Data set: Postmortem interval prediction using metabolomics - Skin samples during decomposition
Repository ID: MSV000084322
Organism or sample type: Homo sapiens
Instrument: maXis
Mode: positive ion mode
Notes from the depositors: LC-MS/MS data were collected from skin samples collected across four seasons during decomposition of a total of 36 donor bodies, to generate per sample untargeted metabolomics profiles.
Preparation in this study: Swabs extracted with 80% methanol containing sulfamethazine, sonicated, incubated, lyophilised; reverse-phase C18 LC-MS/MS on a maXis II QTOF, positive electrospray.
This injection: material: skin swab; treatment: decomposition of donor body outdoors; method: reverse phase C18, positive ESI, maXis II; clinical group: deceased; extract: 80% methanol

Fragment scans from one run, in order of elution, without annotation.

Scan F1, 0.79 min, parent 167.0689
100.920 [12] | 123.021 [26]
125.051 [38] | 126.099 [40]
131.976 [32] | 143.983 [100]
144.000 [84] | 149.096 [29]
162.007 [36] | 162.981 [35]

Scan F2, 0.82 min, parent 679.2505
337.108 [38] | 338.121 [5]
363.164 [3] | 365.047 [6]
365.135 [100] | 366.092 [6]
366.138 [24] | 367.147 [4]

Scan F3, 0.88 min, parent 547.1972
233.081 [15] | 234.083 [3]
261.026 [3] | 261.119 [3]
283.034 [5] | 292.092 [4]
330.809 [3] | 337.103 [100]
338.044 [4] | 338.082 [10]
338.113 [21] | 365.128 [4]

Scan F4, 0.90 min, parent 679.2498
164.076 [7] | 239.091 [4]
314.127 [3] | 330.969 [3]
337.042 [12] | 337.106 [68]
338.033 [4] | 338.109 [8]
353.417 [3] | 365.049 [5]
365.136 [100] | 366.142 [26]
367.116 [7] | 367.147 [6]
533.303 [5] | 578.183 [5]

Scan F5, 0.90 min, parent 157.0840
97.063 [18] | 105.909 [5]
140.649 [5] | 157.084 [100]

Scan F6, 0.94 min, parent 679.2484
337.068 [13] | 337.104 [61]
338.037 [4] | 338.103 [17]
365.041 [4] | 365.135 [100]
366.139 [20] | 367.146 [7]

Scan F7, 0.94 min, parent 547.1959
171.025 [4] | 189.043 [6]
220.976 [3] | 232.951 [4]
233.050 [3] | 233.080 [19]
234.087 [5] | 237.069 [3]
308.990 [3] | 337.026 [6]
337.106 [100] | 338.002 [3]
338.076 [7] | 338.109 [29]
365.132 [5]

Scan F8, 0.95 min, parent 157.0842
128.948 [12] | 157.083 [100]

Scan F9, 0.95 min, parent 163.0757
105.019 [15] | 105.037 [42]
107.039 [22] | 139.983 [12]
163.072 [100]

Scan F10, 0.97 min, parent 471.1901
233.078 [68] | 259.098 [12]
261.112 [61] | 261.260 [5]
262.123 [8] | 319.069 [11]
325.191 [11] | 337.114 [100]
338.106 [48] | 341.980 [6]
343.836 [5] | 367.161 [21]
405.039 [17] | 411.297 [12]
451.122 [9]

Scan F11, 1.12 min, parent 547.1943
233.082 [19] | 311.116 [3]
334.200 [3] | 335.182 [3]
336.994 [4] | 337.105 [100]
338.035 [4] | 338.070 [6]
338.107 [14] | 437.190 [4]

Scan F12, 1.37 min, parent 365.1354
207.063 [100] | 233.081 [77]
239.109 [94] | 311.784 [32]
359.058 [29]

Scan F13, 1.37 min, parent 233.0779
225.057 [11] | 233.079 [100]

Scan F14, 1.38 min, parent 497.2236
79.951 [3] | 195.072 [5]
243.086 [13] | 261.094 [16]
337.021 [14] | 337.099 [100]
338.115 [18] | 356.193 [13]
365.084 [12] | 458.995 [12]

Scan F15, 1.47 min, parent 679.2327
337.018 [6] | 337.111 [47]
338.102 [12] | 346.173 [6]
363.946 [4] | 365.135 [100]
366.125 [6] | 367.171 [5]
397.126 [6] | 423.036 [3]
522.253 [4] | 597.960 [3]

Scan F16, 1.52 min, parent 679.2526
245.070 [5] | 276.995 [4]
337.034 [8] | 337.106 [48]
338.041 [3] | 338.103 [17]
338.261 [3] | 339.004 [5]
339.087 [9] | 340.098 [5]
365.042 [8] | 365.136 [100]
366.137 [56] | 437.141 [5]
443.141 [6]

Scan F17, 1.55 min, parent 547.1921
233.079 [19] | 307.095 [9]
329.111 [4] | 337.096 [100]
337.187 [14] | 338.094 [25]
339.088 [11] | 339.125 [6]
339.829 [7] | 340.056 [8]
386.883 [9]

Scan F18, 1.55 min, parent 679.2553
294.898 [18] | 321.027 [4]
328.759 [6] | 335.166 [12]
337.109 [66] | 338.095 [15]
345.091 [6] | 347.039 [15]
365.110 [37] | 365.138 [100]
365.206 [14] | 365.282 [3]
365.417 [4] | 366.139 [30]
407.056 [13] | 448.289 [9]
454.944 [8] | 503.724 [4]
546.887 [5] | 663.145 [4]

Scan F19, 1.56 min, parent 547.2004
233.079 [18] | 234.080 [7]
277.077 [4] | 336.977 [9]
337.044 [4] | 337.106 [100]
338.108 [10] | 339.111 [18]
365.123 [7] | 365.153 [8]
413.048 [4] | 440.006 [4]
545.348 [5]

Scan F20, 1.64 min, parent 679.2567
243.111 [3] | 335.119 [4]
336.945 [3] | 336.962 [3]
337.026 [3] | 337.101 [54]
338.108 [7] | 365.131 [100]
366.143 [24] | 367.106 [6]
368.169 [4] | 453.314 [4]
491.109 [4]

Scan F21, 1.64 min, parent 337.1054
337.104 [100] | 337.513 [1]

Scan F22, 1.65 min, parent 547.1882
202.144 [7] | 233.079 [17]
336.993 [5] | 337.018 [6]
337.107 [100] | 338.057 [5]
338.106 [36] | 339.104 [3]
341.212 [4] | 365.126 [10]
400.258 [3] | 513.257 [3]
531.485 [5]

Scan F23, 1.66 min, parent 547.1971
202.053 [16] | 233.080 [27]
336.980 [7] | 337.110 [100]
338.098 [11] | 339.041 [9]
339.119 [9] | 365.137 [9]
416.176 [4] | 474.165 [5]
534.237 [4]

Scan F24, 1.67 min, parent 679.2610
243.096 [5] | 255.085 [4]
337.038 [6] | 337.109 [45]
337.223 [3] | 338.022 [7]
338.108 [11] | 339.107 [4]
345.081 [6] | 352.054 [7]
365.061 [20] | 365.139 [100]
366.148 [19] | 367.147 [12]
570.140 [3]

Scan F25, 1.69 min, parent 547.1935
233.077 [50] | 237.026 [3]
262.033 [3] | 279.090 [6]
289.265 [10] | 302.989 [7]
311.218 [7] | 323.090 [7]
335.749 [4] | 337.033 [25]
337.108 [100] | 337.813 [5]
338.109 [57] | 338.384 [4]
339.143 [9] | 365.118 [4]
366.129 [4] | 393.063 [5]
395.136 [5] | 407.047 [8]
407.075 [8]

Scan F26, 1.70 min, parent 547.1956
232.096 [4] | 233.059 [5]
233.085 [5] | 268.159 [9]
325.013 [5] | 337.018 [5]
337.057 [15] | 337.099 [100]
338.102 [29] | 339.101 [4]
365.122 [4] | 385.145 [4]
409.048 [4] | 433.165 [6]

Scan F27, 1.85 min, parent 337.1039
179.072 [3] | 185.090 [3]
276.034 [4] | 334.322 [2]
337.103 [100]

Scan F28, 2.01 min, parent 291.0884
123.040 [48] | 124.051 [27]
139.039 [37] | 147.046 [16]
163.039 [17] | 164.045 [18]
165.057 [23] | 165.082 [6]
166.058 [19] | 179.079 [8]
205.078 [13] | 207.059 [13]
291.090 [100]

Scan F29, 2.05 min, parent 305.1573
138.008 [13] | 173.840 [4]
189.082 [9] | 221.978 [22]
236.031 [13] | 241.111 [10]
247.896 [4] | 305.159 [100]

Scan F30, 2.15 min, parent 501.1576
124.854 [26] | 137.058 [85]
183.066 [58] | 185.084 [98]
188.127 [85] | 189.102 [74]
225.048 [81] | 264.265 [61]
265.088 [74] | 267.042 [95]
267.161 [76] | 283.113 [55]
291.087 [82] | 303.118 [34]
337.094 [58] | 339.122 [100]
365.108 [27] | 370.093 [44]
483.130 [76]

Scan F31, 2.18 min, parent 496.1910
110.968 [29] | 153.044 [18]
170.036 [8] | 185.084 [100]
186.071 [21] | 187.090 [20]
194.052 [25] | 197.075 [18]
209.074 [38] | 219.103 [17]
226.102 [20] | 227.087 [53]
228.096 [9] | 234.075 [11]
234.097 [21] | 239.086 [19]
265.097 [17] | 267.095 [17]
279.081 [14] | 281.092 [11]
283.139 [18] | 293.110 [18]
299.104 [17] | 301.091 [11]
303.113 [13] | 311.091 [7]
313.124 [14] | 317.036 [18]
317.117 [9] | 337.104 [29]
337.131 [23] | 347.119 [25]
353.242 [10] | 369.109 [17]
435.095 [13] | 445.126 [12]

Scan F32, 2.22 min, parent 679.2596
192.077 [4] | 273.053 [4]
297.134 [5] | 337.104 [51]
338.096 [11] | 364.420 [4]
365.040 [4] | 365.137 [100]
366.133 [9] | 367.181 [4]
368.143 [4] | 369.215 [3]
397.156 [3] | 508.988 [3]
513.299 [3]

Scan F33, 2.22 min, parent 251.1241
111.035 [12] | 187.070 [10]
197.112 [11] | 235.108 [12]
251.126 [100]

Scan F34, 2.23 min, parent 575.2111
177.013 [24] | 185.073 [14]
233.086 [17] | 249.075 [12]
258.043 [19] | 261.103 [28]
261.268 [7] | 261.823 [4]
262.174 [13] | 281.099 [10]
285.358 [8] | 337.084 [59]
337.106 [76] | 338.097 [45]
339.198 [17] | 341.103 [19]
347.134 [16] | 365.079 [27]
365.140 [100] | 366.112 [43]
366.141 [28] | 422.086 [24]
435.092 [11] | 507.601 [6]

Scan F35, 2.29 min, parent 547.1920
212.003 [4] | 233.078 [26]
236.087 [4] | 237.082 [5]
243.141 [3] | 283.168 [3]
287.134 [4] | 299.064 [7]
315.347 [3] | 318.874 [4]
325.111 [5] | 337.034 [5]
337.104 [100] | 338.050 [3]
338.105 [40] | 339.103 [8]
365.147 [6] | 378.107 [4]
407.045 [4] | 445.137 [3]
513.330 [3]

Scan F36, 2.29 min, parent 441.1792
183.002 [9] | 204.076 [40]
211.075 [32] | 233.072 [100]
239.170 [23] | 243.091 [36]
267.055 [23] | 267.116 [36]
283.025 [27] | 312.070 [43]
335.145 [25] | 389.066 [44]
415.074 [28] | 439.205 [16]

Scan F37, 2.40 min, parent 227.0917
111.042 [11] | 115.030 [18]
123.087 [11] | 124.108 [15]
150.090 [9] | 151.034 [11]
155.073 [8] | 163.032 [9]
167.084 [8] | 179.058 [11]
181.044 [14] | 208.099 [9]
209.083 [12] | 209.126 [10]
227.094 [100]

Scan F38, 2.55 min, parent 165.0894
124.984 [8] | 137.090 [23]
162.010 [13] | 165.087 [100]

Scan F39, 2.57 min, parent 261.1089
95.086 [88] | 123.081 [62]
173.038 [100] | 224.150 [84]
225.149 [71]

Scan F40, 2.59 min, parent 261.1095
165.082 [17] | 167.109 [17]
189.060 [20] | 207.108 [25]
212.169 [19] | 225.109 [18]
242.178 [30] | 243.079 [24]
261.109 [100]
